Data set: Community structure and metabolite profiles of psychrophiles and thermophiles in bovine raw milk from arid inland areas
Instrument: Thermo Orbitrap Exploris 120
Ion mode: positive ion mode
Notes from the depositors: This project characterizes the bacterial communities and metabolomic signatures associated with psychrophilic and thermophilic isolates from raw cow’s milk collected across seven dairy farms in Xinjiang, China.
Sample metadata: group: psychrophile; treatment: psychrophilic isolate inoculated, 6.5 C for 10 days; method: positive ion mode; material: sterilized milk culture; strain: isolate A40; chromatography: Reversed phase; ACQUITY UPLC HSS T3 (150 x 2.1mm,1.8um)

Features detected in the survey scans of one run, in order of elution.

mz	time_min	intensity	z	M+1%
401.365	6.42	6.9e4	-	-
289.294	6.42	5.3e4	-	-
398.842	6.42	2.8e5	-	-
286.302	6.42	1.9e5	-	-
447.100	6.42	1.3e5	-	-
207.138	6.42	8.3e4	-	-
280.097	6.42	6.7e4	-	-
541.122	6.42	5.8e4	-	-
349.274	6.42	5.3e4	-	-
356.390	6.43	2.1e5	-	-
487.093	6.43	1.0e5	-	-
289.154	6.43	9.8e4	-	-
769.557	6.43	9.0e4	-	-
670.185	6.43	8.6e4	-	-
669.449	6.43	8.6e4	-	-
725.515	6.43	7.2e4	-	-
205.017	6.43	6.1e4	-	-
686.478	6.43	6.6e4	-	-
407.347	6.44	2.9e5	1	37
267.172	6.44	2.7e5	-	-
308.129	6.44	1.4e5	-	-
413.342	6.44	1.3e5	-	-
299.259	6.44	1.0e5	-	-
223.206	6.44	8.7e4	-	-
708.398	6.44	7.7e4	-	-
680.519	6.44	6.8e4	-	-
226.952	6.44	6.3e4	-	-
330.099	6.44	2.5e5	-	-
358.981	6.44	1.9e5	-	-
360.978	6.44	1.1e5	-	-
722.478	6.44	8.1e4	-	-
620.493	6.44	7.1e4	-	-
262.164	6.44	5.7e4	-	-
245.136	6.44	5.7e4	-	-
313.237	6.44	5.3e4	-	-
325.322	6.45	2.0e5	-	-
734.570	6.45	8.7e4	-	-
238.217	6.45	8.7e4	-	-
881.751	6.45	8.5e4	-	-
321.243	6.45	8.1e4	-	-
844.688	6.45	7.4e4	-	-
291.194	6.45	7.2e4	-	-
354.411	6.45	5.9e4	-	-
363.374	6.45	3.2e5	1	25
784.581	6.45	2.1e5	-	-
297.243	6.45	1.7e5	-	-
319.226	6.45	1.6e5	-	-
394.405	6.45	1.2e5	-	-
468.313	6.45	1.0e5	-	-
614.185	6.45	1.0e5	-	-
872.720	6.45	9.2e4	-	-
181.159	6.45	7.2e4	-	-
383.205	6.45	7.2e4	-	-
731.543	6.45	6.0e4	-	-
222.099	6.46	3.6e5	-	-
468.386	6.46	1.9e5	-	-
475.346	6.46	1.2e5	-	-
692.517	6.46	1.2e5	-	-
118.528	6.46	9.8e4	-	-
254.249	6.46	7.4e4	-	-
144.979	6.46	6.5e4	-	-
628.501	6.46	6.0e4	-	-
421.202	6.46	5.0e4	-	-
680.443	6.46	7.1e4	-	-
129.066	6.46	6.4e4	-	-
296.259	6.47	2.7e5	-	-
318.241	6.47	2.5e5	-	-
313.367	6.47	1.7e5	-	-
687.501	6.47	1.2e5	-	-
231.124	6.47	1.0e5	-	-
272.231	6.47	8.2e4	-	-
175.148	6.47	6.7e4	-	-
610.218	6.47	6.3e4	-	-
879.701	6.47	6.0e4	-	-
877.693	6.47	5.5e4	-	-
808.582	6.47	1.0e5	-	-
683.491	6.47	7.4e4	-	-
889.577	6.47	7.3e4	-	-
428.398	6.48	1.4e5	-	-
549.489	6.48	9.8e4	-	-
761.220	6.48	7.0e4	-	-
186.957	6.48	6.4e4	-	-
684.166	6.48	5.9e4	-	-
792.366	6.48	1.1e5	-	-
865.593	6.48	1.0e5	-	-
797.323	6.48	8.9e4	-	-
411.217	6.48	8.8e4	-	-
383.331	6.48	6.2e4	-	-
806.569	6.49	9.4e4	-	-
412.285	6.49	9.2e4	-	-
780.555	6.49	8.6e4	-	-
339.233	6.49	3.6e5	1	22
368.259	6.49	2.0e5	-	-
197.118	6.49	7.8e4	-	-
835.667	6.49	7.4e4	-	-
178.991	6.49	6.7e4	-	-
772.519	6.49	6.7e4	-	-
244.191	6.49	5.1e4	-	-
433.178	6.49	1.6e5	-	-
478.236	6.49	1.1e5	-	-
455.161	6.49	1.1e5	-	-
450.205	6.49	9.9e4	-	-
338.140	6.50	3.4e5	1	29
924.534	6.50	9.6e4	-	-
214.217	6.50	7.9e4	-	-
870.667	6.50	7.1e4	-	-
427.358	6.50	6.0e4	-	-
597.489	6.50	1.3e5	-	-
333.147	6.50	1.1e5	-	-
410.319	6.50	9.3e4	-	-
723.518	6.50	7.5e4	-	-
336.327	6.50	6.5e4	-	-
811.668	6.50	5.4e4	-	-
408.421	6.51	2.5e5	1	26
394.329	6.51	2.2e5	-	-
372.348	6.51	2.2e5	1	27
367.285	6.51	1.2e5	-	-
678.506	6.51	7.6e4	-	-
765.617	6.51	6.9e4	-	-
597.395	6.51	6.7e4	-	-
354.338	6.51	6.5e4	-	-
850.624	6.51	9.6e4	-	-
356.223	6.51	9.4e4	-	-
554.444	6.51	8.4e4	-	-
852.408	6.51	7.9e4	-	-
342.374	6.51	7.6e4	-	-
719.536	6.51	7.2e4	-	-
600.471	6.51	7.1e4	-	-
442.427	6.52	2.2e5	-	-
365.231	6.52	7.6e4	-	-
539.289	6.52	7.5e4	-	-
129.102	6.52	6.4e4	-	-
287.314	6.52	5.3e4	-	-
260.201	6.52	9.8e4	-	-
662.504	6.52	7.9e4	-	-
288.254	6.52	7.4e4	-	-
423.218	6.53	1.2e5	-	-
383.204	6.53	7.9e4	-	-
230.248	6.53	7.7e4	-	-
224.989	6.53	9.5e4	-	-
394.354	6.53	8.4e4	-	-
364.203	6.53	8.0e4	-	-
704.519	6.53	7.0e4	-	-
610.153	6.53	6.2e4	-	-
441.395	6.54	1.2e5	-	-
127.039	6.54	6.9e4	-	-
668.656	6.54	6.8e4	-	-
488.484	6.54	6.7e4	-	-
293.212	6.54	7.7e4	-	-
113.017	6.54	7.3e4	-	-
273.079	6.55	3.4e5	2	44
386.400	6.55	2.1e5	-	-
229.159	6.55	1.4e5	-	-
399.346	6.55	1.2e5	-	-
781.766	6.55	1.1e5	-	-
102.128	6.55	1.1e5	-	-
741.526	6.55	1.1e5	-	-
446.331	6.55	9.3e4	-	-
129.066	6.55	7.9e4	-	-
852.206	6.55	7.3e4	-	-
815.641	6.55	6.1e4	-	-
708.471	6.55	6.0e4	-	-
757.558	6.55	3.3e5	-	-
407.186	6.55	3.1e5	-	-
253.217	6.55	1.5e5	-	-
123.092	6.55	1.2e5	-	-
323.147	6.55	1.1e5	-	-
817.653	6.55	1.0e5	-	-
223.064	6.55	1.0e5	-	-
480.310	6.55	9.4e4	-	-
362.306	6.55	8.3e4	-	-
424.365	6.55	7.7e4	-	-
487.093	6.55	6.3e4	-	-
203.180	6.56	2.2e5	-	-
758.259	6.56	1.4e5	-	-
447.100	6.56	1.3e5	-	-
644.495	6.56	7.5e4	-	-
212.053	6.56	2.0e5	-	-
325.217	6.56	1.4e5	-	-
355.286	6.56	7.3e4	-	-
209.154	6.57	1.2e5	-	-
396.291	6.57	1.0e5	-	-
549.312	6.57	1.9e5	-	-
725.518	6.57	1.1e5	-	-
475.299	6.57	1.0e5	-	-
817.512	6.57	9.7e4	-	-
439.213	6.57	7.9e4	-	-
745.558	6.57	7.2e4	-	-
520.422	6.57	7.1e4	-	-
354.410	6.58	1.8e5	-	-
111.522	6.58	1.2e5	-	-
306.280	6.58	1.1e5	-	-
411.217	6.58	9.9e4	-	-
322.319	6.58	9.1e4	-	-
417.241	6.58	9.1e4	-	-
516.515	6.58	9.0e4	-	-
700.646	6.58	8.0e4	-	-
689.160	6.58	7.9e4	-	-
299.062	6.58	7.4e4	-	-
893.723	6.58	1.3e5	-	-
